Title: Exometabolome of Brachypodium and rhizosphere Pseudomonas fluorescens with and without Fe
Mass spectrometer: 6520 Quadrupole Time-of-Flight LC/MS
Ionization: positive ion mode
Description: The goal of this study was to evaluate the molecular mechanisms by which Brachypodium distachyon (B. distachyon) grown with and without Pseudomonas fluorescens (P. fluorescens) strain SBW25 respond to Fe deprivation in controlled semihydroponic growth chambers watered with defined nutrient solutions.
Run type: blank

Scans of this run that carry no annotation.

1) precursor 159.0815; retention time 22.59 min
- DOMINANT [above 50% of base peak]: 59.030
- MINOR [5-20%]: 58.994, 105.057, 59.074, 78.031, 57.015, 71.930, 103.053, 55.944, 132.050, 56.963, 75.024

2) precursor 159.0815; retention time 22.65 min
- DOMINANT [above 50% of base peak]: 59.031, 89.040
- MAJOR [20-50%]: 159.082
- MINOR [5-20%]: 99.025, 75.025, 59.064, 56.964, 107.051, 90.043, 77.040, 105.067, 79.052, 144.042, 91.037, 133.098, 115.041, 56.940
- TRACE [below 5%]: 104.046, 144.090

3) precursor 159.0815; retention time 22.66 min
- DOMINANT [above 50% of base peak]: 59.031
- MAJOR [20-50%]: 61.011, 55.934, 75.026
- MINOR [5-20%]: 70.994, 60.985, 60.034, 59.073
- TRACE [below 5%]: 80.952, 59.920

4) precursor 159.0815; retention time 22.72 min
- DOMINANT [above 50% of base peak]: 89.040
- MAJOR [20-50%]: 59.031
- MINOR [5-20%]: 75.025, 107.050, 90.039, 77.041, 99.025, 159.080, 60.031, 100.023, 91.050, 89.080

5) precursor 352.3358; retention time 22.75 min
- DOMINANT [above 50% of base peak]: 59.031
- MAJOR [20-50%]: 99.061
- MINOR [5-20%]: 61.010, 55.055, 120.088, 113.056, 114.090, 165.019, 91.054, 85.098, 75.041, 59.063
- TRACE [below 5%]: 265.139, 136.928, 215.080, 103.056

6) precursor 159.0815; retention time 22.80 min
- DOMINANT [above 50% of base peak]: 89.041, 59.030
- MAJOR [20-50%]: 91.052
- MINOR [5-20%]: 75.026, 101.040, 77.040, 100.027, 159.078, 91.036, 105.071, 99.025, 130.074, 76.026
- TRACE [below 5%]: 89.081, 59.063

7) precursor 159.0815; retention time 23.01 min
- DOMINANT [above 50% of base peak]: 89.041
- MAJOR [20-50%]: 59.030
- MINOR [5-20%]: 107.052, 75.027, 60.032, 132.073, 91.039, 109.046, 64.975, 126.070, 103.052, 89.080

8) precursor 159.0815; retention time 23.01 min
- DOMINANT [above 50% of base peak]: 59.031
- MINOR [5-20%]: 59.965, 60.033, 109.049, 89.040, 59.928, 84.957, 91.054, 59.064

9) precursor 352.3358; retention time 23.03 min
- DOMINANT [above 50% of base peak]: 59.030
- MAJOR [20-50%]: 75.026, 57.068, 60.033
- MINOR [5-20%]: 77.041, 73.046, 99.061, 87.063, 329.322, 85.045, 94.034, 247.182, 97.099, 173.099, 316.845, 95.085, 71.083, 185.169, 259.241, 250.037, 123.041, 111.115

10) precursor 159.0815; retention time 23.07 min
- DOMINANT [above 50% of base peak]: 59.030, 89.040
- MAJOR [20-50%]: 107.050
- MINOR [5-20%]: 91.053, 76.025, 71.954, 90.041, 99.024, 149.984, 75.023, 61.027
- TRACE [below 5%]: 77.038, 60.029

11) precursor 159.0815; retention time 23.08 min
- DOMINANT [above 50% of base peak]: 59.030
- MAJOR [20-50%]: 77.040
- MINOR [5-20%]: 57.016, 51.021, 84.956, 59.068, 93.034, 61.009, 59.087

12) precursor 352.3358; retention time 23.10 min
- DOMINANT [above 50% of base peak]: 59.031
- MAJOR [20-50%]: 73.046
- MINOR [5-20%]: 99.061, 75.026, 59.063
- TRACE [below 5%]: 87.025, 85.046, 90.902, 146.995, 165.020, 239.007, 84.043, 55.052

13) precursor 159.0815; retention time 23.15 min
- DOMINANT [above 50% of base peak]: 89.041
- MAJOR [20-50%]: 75.024, 59.031
- MINOR [5-20%]: 99.024, 60.029, 99.041, 61.028, 73.010, 131.973, 107.050, 89.080, 56.963, 63.000, 145.097

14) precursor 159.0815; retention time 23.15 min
- DOMINANT [above 50% of base peak]: 59.031
- MAJOR [20-50%]: 75.025, 77.041, 51.024
- MINOR [5-20%]: 61.009, 53.038, 85.051, 56.942, 89.043, 60.029
- TRACE [below 5%]: 59.063

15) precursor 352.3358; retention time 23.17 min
- DOMINANT [above 50% of base peak]: 59.030
- MAJOR [20-50%]: 60.031
- MINOR [5-20%]: 73.047, 75.026, 59.063, 132.954, 100.062, 107.087, 223.092, 94.021, 99.061, 84.958, 90.043, 95.085
- TRACE [below 5%]: 55.054, 93.070

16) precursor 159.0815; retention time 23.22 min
- DOMINANT [above 50% of base peak]: 89.041, 59.031
- MAJOR [20-50%]: 107.052
- MINOR [5-20%]: 99.023, 75.025, 59.070, 81.068, 159.084, 89.080, 89.067

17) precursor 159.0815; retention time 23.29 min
- DOMINANT [above 50% of base peak]: 89.040
- MAJOR [20-50%]: 59.031, 99.026, 75.025, 107.050
- MINOR [5-20%]: 105.068, 90.042, 60.030, 77.040, 159.081, 56.962, 84.959, 55.019, 131.083, 116.060, 60.075, 54.935
- TRACE [below 5%]: 89.080

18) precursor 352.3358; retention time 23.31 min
- DOMINANT [above 50% of base peak]: 59.031
- MAJOR [20-50%]: 73.046
- MINOR [5-20%]: 85.046, 60.031, 61.010, 99.061, 75.024, 77.041, 55.052, 59.063, 148.048
- TRACE [below 5%]: 105.068, 171.113

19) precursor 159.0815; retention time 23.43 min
- DOMINANT [above 50% of base peak]: 89.041
- MAJOR [20-50%]: 59.031, 107.051
- MINOR [5-20%]: 60.029, 59.073, 144.045, 133.099, 94.064, 90.040, 99.043, 133.074, 114.963, 53.036, 113.069, 75.023, 61.027, 100.073, 84.956
- TRACE [below 5%]: 89.080

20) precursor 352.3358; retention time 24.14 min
- DOMINANT [above 50% of base peak]: 59.031
- MAJOR [20-50%]: 73.046, 59.046
- MINOR [5-20%]: 67.053, 62.009, 101.058, 153.020, 219.989, 61.009, 97.966, 59.063
- TRACE [below 5%]: 83.084, 74.951

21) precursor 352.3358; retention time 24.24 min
- DOMINANT [above 50% of base peak]: 59.031
- MINOR [5-20%]: 73.045, 69.070, 91.057, 77.042, 75.024, 59.063
- TRACE [below 5%]: 112.020, 61.008, 134.096, 98.044, 93.035, 204.138

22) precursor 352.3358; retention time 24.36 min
- DOMINANT [above 50% of base peak]: 59.031
- MAJOR [20-50%]: 73.047
- MINOR [5-20%]: 61.026, 78.044, 60.033, 70.073, 71.029, 74.044, 56.061, 86.045, 220.121, 97.063, 55.052, 75.026, 69.068, 59.063, 165.017, 209.086, 210.101

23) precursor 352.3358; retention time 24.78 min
- DOMINANT [above 50% of base peak]: 59.030
- MAJOR [20-50%]: 73.046
- MINOR [5-20%]: 57.068, 99.064, 83.083, 60.034, 61.026, 135.078, 80.024, 61.011, 55.054, 106.076, 94.035, 75.025, 105.067
- TRACE [below 5%]: 59.063

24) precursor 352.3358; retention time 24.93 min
- DOMINANT [above 50% of base peak]: 59.031
- MAJOR [20-50%]: 77.040, 74.049, 75.026, 59.045, 57.031
- MINOR [5-20%]: 57.070, 81.072, 189.068, 71.047, 123.041, 85.047, 84.957, 69.068, 305.300
- TRACE [below 5%]: 59.072, 307.001

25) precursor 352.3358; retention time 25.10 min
- DOMINANT [above 50% of base peak]: 59.031
- MINOR [5-20%]: 61.010, 97.098, 61.032, 59.063, 67.055, 81.069, 93.066, 73.046, 295.195

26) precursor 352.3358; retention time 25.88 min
- DOMINANT [above 50% of base peak]: 59.031, 73.045
- MAJOR [20-50%]: 75.025, 97.099
- MINOR [5-20%]: 139.072, 240.176, 137.053, 85.045, 57.069, 115.091, 311.309, 137.091, 109.061, 161.089, 99.060, 155.087, 219.095, 77.042, 330.322, 211.092, 75.042, 61.026

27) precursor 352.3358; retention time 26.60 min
- DOMINANT [above 50% of base peak]: 59.030
- MAJOR [20-50%]: 73.047
- MINOR [5-20%]: 75.026, 74.048, 60.031, 57.068, 95.087, 107.049, 61.008, 131.084, 79.019, 59.063
- TRACE [below 5%]: 101.093, 105.072, 83.083, 58.063

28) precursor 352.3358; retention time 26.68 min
- DOMINANT [above 50% of base peak]: 59.030
- MAJOR [20-50%]: 60.030
- MINOR [5-20%]: 73.046, 55.055, 83.086, 57.068, 78.986, 83.050, 142.070, 119.085, 240.048, 99.062, 145.014, 75.026, 132.928, 117.089, 111.115, 207.065, 57.030
- TRACE [below 5%]: 59.063

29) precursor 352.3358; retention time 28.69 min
- DOMINANT [above 50% of base peak]: 59.030
- MINOR [5-20%]: 73.046, 75.027, 85.047, 121.066, 123.112, 82.073, 109.065, 111.045, 130.076, 96.043, 60.032, 69.069, 83.086, 87.063, 61.026, 113.094, 91.057
- TRACE [below 5%]: 79.036, 164.925, 59.064

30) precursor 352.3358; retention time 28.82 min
- DOMINANT [above 50% of base peak]: 59.031
- MINOR [5-20%]: 73.045, 95.084, 85.046, 75.041, 59.063, 123.039
- TRACE [below 5%]: 123.078, 75.025, 307.188, 121.062, 57.071, 71.029, 81.068, 70.067, 165.065, 82.069

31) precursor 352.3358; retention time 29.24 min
- DOMINANT [above 50% of base peak]: 59.031
- MINOR [5-20%]: 73.048, 75.027, 123.079, 110.079, 60.031, 67.052, 56.056, 223.128, 77.040, 98.067, 61.026, 213.123, 110.067, 99.061, 87.061, 212.958, 57.071, 124.073, 69.068, 55.053, 109.098

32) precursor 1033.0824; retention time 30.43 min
- DOMINANT [above 50% of base peak]: 951.518, 952.518
- MAJOR [20-50%]: 542.290
- MINOR [5-20%]: 953.520, 801.442, 718.404, 882.498, 548.301, 543.293, 883.494, 459.248, 712.394, 549.309, 921.013, 802.448, 917.505, 811.467, 713.397
- TRACE [below 5%]: 903.494

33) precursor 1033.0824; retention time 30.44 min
- DOMINANT [above 50% of base peak]: 252.131, 548.304, 951.518
- MAJOR [20-50%]: 477.266, 952.516, 647.370, 549.306, 542.288
- MINOR [5-20%]: 323.192, 422.236, 478.268, 253.134, 712.391, 422.255, 323.166, 576.326, 341.177, 238.115, 648.370, 953.519, 719.407, 935.491

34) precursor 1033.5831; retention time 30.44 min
- DOMINANT [above 50% of base peak]: 951.515, 952.521
- MAJOR [20-50%]: 548.302, 542.287, 953.519, 718.406, 801.442
- MINOR [5-20%]: 882.495, 802.449, 903.488, 459.255, 954.519, 712.392, 642.358, 812.461, 719.408, 460.253, 902.500, 478.269, 648.373, 394.228
- TRACE [below 5%]: 883.499

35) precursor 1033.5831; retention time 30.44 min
- DOMINANT [above 50% of base peak]: 252.131, 548.302, 477.265
- MAJOR [20-50%]: 549.306, 647.374, 951.514, 311.167, 952.520, 169.095
- MINOR [5-20%]: 542.286, 312.172, 410.235, 422.230, 478.268, 882.498, 323.167, 802.444, 934.487, 801.444, 576.306, 936.497, 461.261

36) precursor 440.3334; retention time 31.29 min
- DOMINANT [above 50% of base peak]: 440.332
- MINOR [5-20%]: 123.040, 137.095, 88.074, 69.068, 125.091
- TRACE [below 5%]: 134.991, 253.178, 99.078, 165.086, 201.077, 309.168, 210.147, 219.097, 293.169, 215.138, 253.139, 79.051, 167.102, 179.065, 191.065, 124.042

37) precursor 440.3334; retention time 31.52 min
- DOMINANT [above 50% of base peak]: 118.997, 160.022
- MAJOR [20-50%]: 162.020, 75.026, 134.007, 170.029
- MINOR [5-20%]: 175.058, 154.998, 155.066, 59.049, 179.066, 159.114, 219.113, 57.031, 95.048, 121.011, 133.011, 137.007, 177.052, 187.144, 111.042, 440.338

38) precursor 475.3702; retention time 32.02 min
- DOMINANT [above 50% of base peak]: 440.334
- MAJOR [20-50%]: 441.336, 442.332
- TRACE [below 5%]: 443.337, 475.371, 188.068, 123.115

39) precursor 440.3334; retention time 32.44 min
- DOMINANT [above 50% of base peak]: 440.333
- MINOR [5-20%]: 109.099
- TRACE [below 5%]: 123.114, 309.143, 152.013, 152.081, 164.079, 307.224, 118.998, 139.070, 105.066, 121.011, 57.069, 123.037, 153.124, 188.054, 160.024, 273.067, 189.073, 124.080, 309.126, 123.079

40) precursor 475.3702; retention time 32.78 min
- DOMINANT [above 50% of base peak]: 440.333
- MAJOR [20-50%]: 441.336
- MINOR [5-20%]: 442.335, 475.368, 160.021

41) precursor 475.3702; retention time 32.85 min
- DOMINANT [above 50% of base peak]: 440.333
- MAJOR [20-50%]: 441.337, 442.335
- MINOR [5-20%]: 97.063
- TRACE [below 5%]: 113.057

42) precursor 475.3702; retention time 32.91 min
- DOMINANT [above 50% of base peak]: 440.332
- MAJOR [20-50%]: 441.336, 442.334
- MINOR [5-20%]: 123.079
- TRACE [below 5%]: 475.366

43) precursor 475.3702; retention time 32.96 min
- DOMINANT [above 50% of base peak]: 440.334
- MAJOR [20-50%]: 441.336
- MINOR [5-20%]: 442.335, 475.365
- TRACE [below 5%]: 99.041, 193.084, 123.078, 118.995

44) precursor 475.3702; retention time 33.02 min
- DOMINANT [above 50% of base peak]: 440.334
- MAJOR [20-50%]: 441.337, 442.332
- MINOR [5-20%]: 475.369
- TRACE [below 5%]: 443.334

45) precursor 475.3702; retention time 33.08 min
- DOMINANT [above 50% of base peak]: 440.333
- MAJOR [20-50%]: 441.336
- MINOR [5-20%]: 442.331, 475.367, 97.063
- TRACE [below 5%]: 123.116

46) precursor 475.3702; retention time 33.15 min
- DOMINANT [above 50% of base peak]: 440.333
- MAJOR [20-50%]: 441.338
- MINOR [5-20%]: 442.332, 475.367, 121.027, 97.062

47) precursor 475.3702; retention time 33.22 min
- DOMINANT [above 50% of base peak]: 440.332
- MAJOR [20-50%]: 441.334
- MINOR [5-20%]: 442.331

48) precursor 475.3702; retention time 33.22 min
- DOMINANT [above 50% of base peak]: 440.335, 160.022, 121.012, 188.053, 137.003
- MAJOR [20-50%]: 118.995, 161.023, 153.000, 175.061, 134.994, 178.031, 95.084, 441.330
- MINOR [5-20%]: 153.021, 98.042, 442.334, 87.089, 120.976, 175.110, 203.092, 265.100, 199.090

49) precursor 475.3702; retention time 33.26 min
- DOMINANT [above 50% of base peak]: 440.333
- MAJOR [20-50%]: 441.336
- MINOR [5-20%]: 442.334
- TRACE [below 5%]: 153.090, 179.103

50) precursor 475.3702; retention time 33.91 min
- DOMINANT [above 50% of base peak]: 440.333
- MAJOR [20-50%]: 441.335, 442.332
- MINOR [5-20%]: 443.334
- TRACE [below 5%]: 95.084, 101.059

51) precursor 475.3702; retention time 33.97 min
- DOMINANT [above 50% of base peak]: 440.334
- MAJOR [20-50%]: 441.336
- MINOR [5-20%]: 442.331
- TRACE [below 5%]: 83.085

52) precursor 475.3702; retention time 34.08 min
- DOMINANT [above 50% of base peak]: 440.332, 441.335
- MAJOR [20-50%]: 442.332
- TRACE [below 5%]: 88.076

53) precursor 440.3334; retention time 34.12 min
- DOMINANT [above 50% of base peak]: 440.333
- MINOR [5-20%]: 188.054, 118.996
- TRACE [below 5%]: 137.006, 160.021, 190.049, 134.008, 113.057, 251.196, 135.074, 140.114, 198.121, 162.019, 151.019, 371.281, 372.286, 181.117, 215.178, 171.011, 204.063, 57.071, 289.246

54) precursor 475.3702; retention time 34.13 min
- DOMINANT [above 50% of base peak]: 440.332
- MAJOR [20-50%]: 441.335
- MINOR [5-20%]: 442.334, 475.368, 99.043
- TRACE [below 5%]: 443.333

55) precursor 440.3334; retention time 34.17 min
- DOMINANT [above 50% of base peak]: 440.333
- MINOR [5-20%]: 137.008, 160.021
- TRACE [below 5%]: 178.034, 134.008, 171.011, 153.126, 389.336, 161.044, 153.088, 225.071, 399.288, 120.973, 135.113, 371.274, 121.064, 191.105, 153.052, 265.214, 223.091, 109.100, 190.050

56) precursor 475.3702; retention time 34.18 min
- DOMINANT [above 50% of base peak]: 440.334
- MAJOR [20-50%]: 441.335
- MINOR [5-20%]: 442.331
- TRACE [below 5%]: 99.042, 113.058, 440.415

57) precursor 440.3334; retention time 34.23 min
- DOMINANT [above 50% of base peak]: 440.334
- TRACE [below 5%]: 160.021, 178.034, 153.012, 123.115, 137.003, 193.159, 187.055, 251.089, 175.057, 235.202, 139.112, 71.083, 84.090, 119.000, 69.068, 181.084, 88.077, 308.190, 183.099, 191.072, 223.127

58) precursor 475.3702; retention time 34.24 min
- DOMINANT [above 50% of base peak]: 440.333
- MAJOR [20-50%]: 441.337
- MINOR [5-20%]: 442.334

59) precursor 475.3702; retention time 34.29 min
- DOMINANT [above 50% of base peak]: 440.333
- MAJOR [20-50%]: 441.336
- MINOR [5-20%]: 442.337

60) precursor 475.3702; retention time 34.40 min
- DOMINANT [above 50% of base peak]: 440.333
- MAJOR [20-50%]: 441.336
- MINOR [5-20%]: 442.334, 475.367
- TRACE [below 5%]: 417.329

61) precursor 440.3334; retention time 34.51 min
- DOMINANT [above 50% of base peak]: 118.996, 134.006, 160.022, 137.006
- MAJOR [20-50%]: 121.011, 162.018, 119.997, 152.017, 134.999, 153.000
- MINOR [5-20%]: 75.026, 188.055, 189.072, 83.083, 137.030, 110.101, 120.992, 111.077, 139.075, 139.000, 193.117, 122.015

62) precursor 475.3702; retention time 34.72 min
- DOMINANT [above 50% of base peak]: 440.333
- MAJOR [20-50%]: 441.336
- MINOR [5-20%]: 442.334

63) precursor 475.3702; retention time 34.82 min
- DOMINANT [above 50% of base peak]: 440.333
- MAJOR [20-50%]: 441.336
- MINOR [5-20%]: 442.333
